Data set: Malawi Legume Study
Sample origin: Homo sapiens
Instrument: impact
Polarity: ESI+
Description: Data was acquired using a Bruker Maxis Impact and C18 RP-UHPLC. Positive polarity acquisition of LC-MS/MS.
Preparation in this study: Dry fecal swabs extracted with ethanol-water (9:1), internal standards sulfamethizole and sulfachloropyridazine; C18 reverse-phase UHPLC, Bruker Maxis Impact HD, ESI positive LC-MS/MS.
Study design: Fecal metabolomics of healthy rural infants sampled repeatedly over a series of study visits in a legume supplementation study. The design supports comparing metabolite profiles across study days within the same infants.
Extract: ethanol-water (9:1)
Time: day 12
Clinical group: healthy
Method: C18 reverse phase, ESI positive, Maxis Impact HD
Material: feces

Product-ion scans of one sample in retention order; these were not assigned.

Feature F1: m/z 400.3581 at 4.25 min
76.0962 <11>
83.0499 <10>
131.0193 <8>
134.9746 <8>
211.1035 <10>
215.0187 <10>
243.0920 <10>
247.1410 <13>
252.0592 <8>
259.0716 <10>
266.0628 <10>
269.9381 <8>
276.9359 <8>
300.1045 <8>
319.7432 <8>
329.1935 <9>
346.9958 <8>
347.9912 <10>
348.0904 <9>
348.2129 <8>
359.0977 <11>
377.0029 <19>
377.9991 <12>
398.1892 <12>
398.2533 <9>
398.3019 <10>
398.3457 <106>
400.3580 <999>

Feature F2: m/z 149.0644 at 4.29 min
98.9758 <22>
105.0335 <255>
105.0658 <21>
126.9927 <19>
149.0605 <999>

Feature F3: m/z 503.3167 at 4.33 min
111.9232 <106>
113.0013 <86>
123.0785 <74>
142.0837 <77>
145.0843 <108>
159.1054 <83>
169.0492 <83>
177.1684 <80>
191.1138 <97>
199.0603 <108>
204.9779 <97>
259.0040 <77>
294.9216 <97>
297.0985 <83>
300.1600 <80>
336.9519 <88>
337.1216 <86>
347.1611 <106>
365.0291 <74>
374.1524 <86>
384.1290 <83>
417.1489 <80>
467.0180 <83>
489.8592 <97>
491.7657 <94>
500.2732 <240>
501.2687 <203>
503.3183 <999>

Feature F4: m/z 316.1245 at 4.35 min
105.0338 <117>
106.0359 <40>
149.0601 <999>
150.0655 <115>
241.2020 <21>

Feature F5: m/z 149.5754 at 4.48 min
85.0747 <114>
98.9769 <86>
105.0339 <999>
106.0379 <147>
132.0072 <238>
140.9481 <109>

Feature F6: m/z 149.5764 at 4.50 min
84.9603 <147>
96.0501 <200>
105.0326 <999>
131.9771 <147>
140.9492 <147>

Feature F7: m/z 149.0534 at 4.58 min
81.0695 <71>
105.0121 <58>
105.0345 <999>
106.0369 <71>
130.0044 <90>
130.0477 <77>

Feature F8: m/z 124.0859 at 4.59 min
116.9722 <42>
124.0870 <999>

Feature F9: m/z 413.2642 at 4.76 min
81.0696 <475>
89.0600 <360>
123.0827 <442>
130.0458 <426>
133.0863 <376>
137.0607 <459>
149.0961 <376>
168.9488 <344>
191.1444 <360>
202.0861 <475>
207.1576 <524>
217.1185 <393>
271.2299 <999>
272.2328 <459>
289.1233 <442>
289.1493 <409>
306.0992 <459>
329.2492 <376>
347.0063 <360>
356.1699 <409>
357.6806 <376>
362.1652 <737>
362.2915 <606>
370.0478 <459>
381.2217 <376>
387.1788 <459>
393.1549 <376>
411.1534 <376>

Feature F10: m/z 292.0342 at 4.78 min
80.9505 <110>
103.9484 <80>
124.0816 <92>
134.0957 <83>
135.0959 <80>
147.1138 <61>
182.0173 <64>
183.0417 <61>
189.0468 <61>
189.1609 <64>
211.0554 <144>
211.0990 <92>
215.0540 <67>
219.1000 <77>
238.0495 <67>
239.0473 <64>
242.2509 <506>
251.1171 <92>
256.0110 <83>
264.9983 <67>
268.0346 <187>
274.0228 <975>
275.0321 <340>
283.1290 <61>
290.1520 <89>
290.2656 <855>
290.3615 <67>
292.0357 <999>

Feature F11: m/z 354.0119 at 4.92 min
119.0832 <113>
130.0793 <76>
137.1307 <82>
143.0860 <76>
145.1035 <139>
149.1272 <139>
189.1648 <110>
193.1246 <79>
235.1670 <85>
239.0462 <85>
243.1806 <79>
251.0120 <107>
253.0348 <101>
255.2057 <101>
269.0084 <85>
269.1901 <76>
271.0350 <98>
277.1645 <76>
288.0249 <101>
291.0411 <107>
309.2562 <454>
310.0250 <567>
317.0724 <132>
322.7337 <120>
337.2249 <76>
337.2497 <183>
352.2155 <76>
354.0069 <999>

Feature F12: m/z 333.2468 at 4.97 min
149.0608 <999>
183.0683 <172>
184.0761 <473>
185.0661 <183>
204.0627 <125>
213.0581 <110>
215.0559 <111>
217.0336 <136>
219.0257 <131>
220.0336 <236>
228.0031 <133>
231.0486 <113>
233.0655 <206>
238.0500 <124>
248.0089 <732>
250.0069 <305>
252.0658 <178>
253.0077 <113>
253.0681 <119>
268.0328 <352>
269.0336 <113>
270.0259 <200>
286.0240 <128>
288.0413 <508>
290.0351 <204>
294.0110 <294>
314.0150 <120>
316.0190 <114>

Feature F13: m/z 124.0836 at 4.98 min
84.0456 <40>
124.0871 <999>

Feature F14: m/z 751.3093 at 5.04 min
177.0184 <35>
226.9450 <22>
240.2480 <29>
301.1646 <21>
337.1015 <47>
418.6621 <21>
437.1936 <999>
438.1365 <21>
438.1989 <306>
439.1976 <102>
495.2749 <20>

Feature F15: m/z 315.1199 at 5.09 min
105.0331 <170>
147.0347 <24>
149.0605 <999>
150.0625 <184>
171.0855 <20>
189.0695 <22>
195.1850 <27>
204.0722 <20>
269.0974 <22>
279.9469 <24>

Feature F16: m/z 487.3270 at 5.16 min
85.1049 <69>
95.0843 <87>
105.0342 <61>
122.1004 <82>
140.0711 <72>
165.1257 <79>
174.0314 <59>
177.0147 <85>
187.1485 <67>
247.0563 <82>
253.0974 <69>
255.2071 <67>
269.1627 <72>
271.1453 <77>
275.1198 <69>
277.1718 <61>
289.1810 <64>
313.2727 <999>
314.2703 <271>
316.2791 <64>
318.1753 <74>
347.0468 <151>
455.2849 <61>
460.6581 <69>
467.2298 <72>
474.0293 <87>
485.3194 <195>
487.3270 <866>

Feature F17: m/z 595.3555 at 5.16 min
152.0535 <52>
156.1342 <47>
161.0969 <55>
166.0873 <111>
180.1001 <69>
211.0701 <50>
213.1406 <67>
216.1036 <55>
217.1104 <50>
251.9771 <50>
272.8976 <62>
276.9300 <57>
283.1231 <59>
286.1723 <66>
287.1719 <73>
303.1634 <67>
325.9032 <47>
327.1566 <50>
339.1429 <55>
345.1816 <336>
346.1877 <171>
469.3069 <73>
470.2675 <324>
471.2705 <267>
537.0422 <55>
593.2958 <52>
593.7673 <54>
595.3473 <999>

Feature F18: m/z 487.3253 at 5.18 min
105.0332 <73>
135.1182 <76>
154.9934 <85>
158.9626 <73>
162.1152 <91>
163.0402 <85>
228.0174 <100>
249.1471 <94>
257.0972 <79>
299.0752 <73>
304.1036 <79>
313.2733 <999>
314.2876 <135>
357.9263 <71>
366.1499 <73>
381.0624 <88>
386.8387 <103>
397.2720 <73>
407.2512 <88>
423.1566 <79>
445.3300 <82>
449.2656 <162>
451.2848 <71>
456.1928 <82>
470.2771 <94>
485.1205 <76>
485.3470 <112>
487.3254 <523>

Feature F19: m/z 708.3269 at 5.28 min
121.1016 <100>
137.1227 <80>
139.0521 <80>
149.0612 <117>
169.0865 <89>
215.1809 <115>
216.0411 <123>
232.0119 <132>
243.2082 <109>
263.1965 <126>
274.0453 <92>
277.1106 <83>
281.1014 <92>
305.1938 <103>
316.0424 <152>
320.0066 <92>
342.3313 <94>
357.2388 <89>
357.2770 <999>
357.6501 <92>
358.2798 <266>
375.2919 <146>
391.0796 <83>
401.1823 <97>
434.4724 <106>
436.9510 <80>
460.6505 <92>
543.3875 <80>

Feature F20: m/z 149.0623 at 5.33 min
105.0342 <215>
106.0365 <37>
123.9624 <24>
149.0596 <999>

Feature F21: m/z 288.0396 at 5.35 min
90.9798 <46>
91.0549 <34>
132.0037 <30>
140.1048 <30>
154.9390 <41>
161.0950 <30>
172.0797 <39>
176.0274 <28>
184.0748 <29>
195.0227 <34>
202.8956 <29>
204.1087 <30>
209.0489 <38>
212.0066 <69>
213.2461 <39>
217.9979 <35>
221.0213 <28>
223.1043 <35>
224.0307 <61>
225.0400 <53>
233.0459 <28>
233.0666 <39>
258.9179 <31>
261.9974 <28>
264.0066 <28>
270.2827 <71>
278.0212 <53>
288.0394 <999>

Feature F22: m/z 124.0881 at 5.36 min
84.0643 <46>
95.0455 <48>
116.9929 <83>
124.0864 <999>

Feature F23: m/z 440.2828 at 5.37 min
93.0727 <76>
133.1025 <52>
155.1093 <59>
176.1089 <55>
201.0143 <62>
205.0236 <52>
208.1016 <86>
216.0521 <57>
223.1667 <57>
225.1143 <67>
231.0945 <88>
242.0459 <69>
247.0853 <57>
252.1452 <71>
268.9258 <71>
298.2493 <52>
299.2583 <999>
300.2614 <328>
301.1372 <55>
324.0714 <64>
325.1737 <102>
350.9997 <64>
360.2620 <81>
387.0978 <57>
416.9982 <76>
417.0345 <69>
420.2701 <59>
422.2597 <52>

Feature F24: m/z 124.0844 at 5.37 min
83.0549 <28>
120.9737 <26>
124.0871 <999>

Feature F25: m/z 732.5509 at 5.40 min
99.0725 <170>
101.0918 <234>
117.0930 <397>
132.0716 <198>
168.0295 <312>
184.0760 <354>
210.9621 <170>
211.9714 <170>
292.0066 <177>
407.2987 <205>
408.2716 <241>
420.8852 <163>
459.9372 <170>
471.3633 <184>
479.9697 <170>
507.2491 <248>
511.8199 <262>
556.7769 <205>
599.0875 <220>
605.5383 <191>
617.3629 <177>
626.2878 <184>
633.2817 <170>
634.1019 <262>
672.5301 <163>
692.0293 <205>
729.4241 <170>
732.5544 <999>

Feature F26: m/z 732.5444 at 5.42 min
117.0924 <749>
169.0299 <383>
175.1354 <766>
194.9375 <383>
198.9650 <333>
209.0237 <466>
228.9797 <350>
233.1822 <682>
256.9730 <383>
289.0106 <466>
293.2028 <383>
296.8484 <350>
309.9346 <400>
310.9457 <566>
315.0828 <383>
336.9463 <366>
357.1521 <333>
361.1972 <383>
434.0406 <533>
463.1892 <533>
471.3517 <366>
501.2833 <400>
555.2598 <366>
645.3279 <350>
685.3246 <483>
716.5175 <416>
718.9800 <450>
732.5397 <999>

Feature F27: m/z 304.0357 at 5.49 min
74.9981 <50>
105.0353 <73>
136.1138 <60>
150.0560 <41>
184.0031 <58>
184.0381 <60>
185.0465 <50>
214.9626 <69>
218.0400 <60>
219.0280 <58>
233.9929 <54>
237.0386 <116>
241.0411 <52>
243.1370 <41>
248.0123 <41>
250.0112 <47>
260.0517 <47>
261.0062 <47>
268.0541 <65>
277.0109 <45>
278.0280 <43>
284.1447 <47>
284.2716 <69>
284.3014 <103>
285.1838 <50>
302.2692 <45>
302.3032 <60>
304.0381 <999>

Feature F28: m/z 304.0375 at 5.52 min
133.1035 <56>
190.9603 <50>
197.0108 <36>
199.0672 <50>
202.9694 <38>
203.1146 <46>
213.0338 <50>
223.0583 <48>
225.1558 <34>
226.0560 <34>
229.9922 <86>
231.2176 <50>
233.0180 <38>
234.0321 <158>
238.0461 <50>
240.0594 <46>
248.0073 <114>
258.0086 <36>
260.1265 <44>
261.0547 <36>
262.7731 <50>
270.2304 <64>
271.1248 <68>
276.0008 <102>
282.1514 <54>
289.0119 <38>
302.3005 <114>
304.0347 <999>

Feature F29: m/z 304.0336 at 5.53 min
97.1020 <53>
126.0358 <39>
141.0953 <48>
153.0155 <39>
172.0388 <41>
173.1416 <36>
184.0106 <35>
184.0343 <41>
186.7773 <45>
189.0328 <36>
199.0210 <45>
213.2250 <38>
216.9913 <36>
217.0289 <35>
219.0307 <44>
239.0580 <35>
247.2267 <41>
248.0123 <60>
250.0037 <41>
252.0481 <35>
254.2843 <38>
279.0112 <51>
280.1380 <48>
284.2901 <45>
289.0145 <65>
302.0403 <50>
302.3011 <114>
304.0363 <999>

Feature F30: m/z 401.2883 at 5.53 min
134.9762 <41>
150.0741 <50>
154.9345 <38>
163.0845 <43>
177.0734 <39>
179.0038 <67>
185.0267 <38>
187.0228 <43>
203.1108 <36>
239.1785 <41>
242.1652 <51>
251.9478 <39>
267.0604 <41>
267.9458 <41>
275.0164 <39>
327.1591 <38>
329.9565 <62>
331.9523 <60>
370.0101 <51>
371.1763 <38>
377.9795 <51>
381.0710 <63>
397.2085 <39>
397.2761 <38>
399.0065 <43>
399.3102 <192>
399.3648 <43>
401.2874 <999>
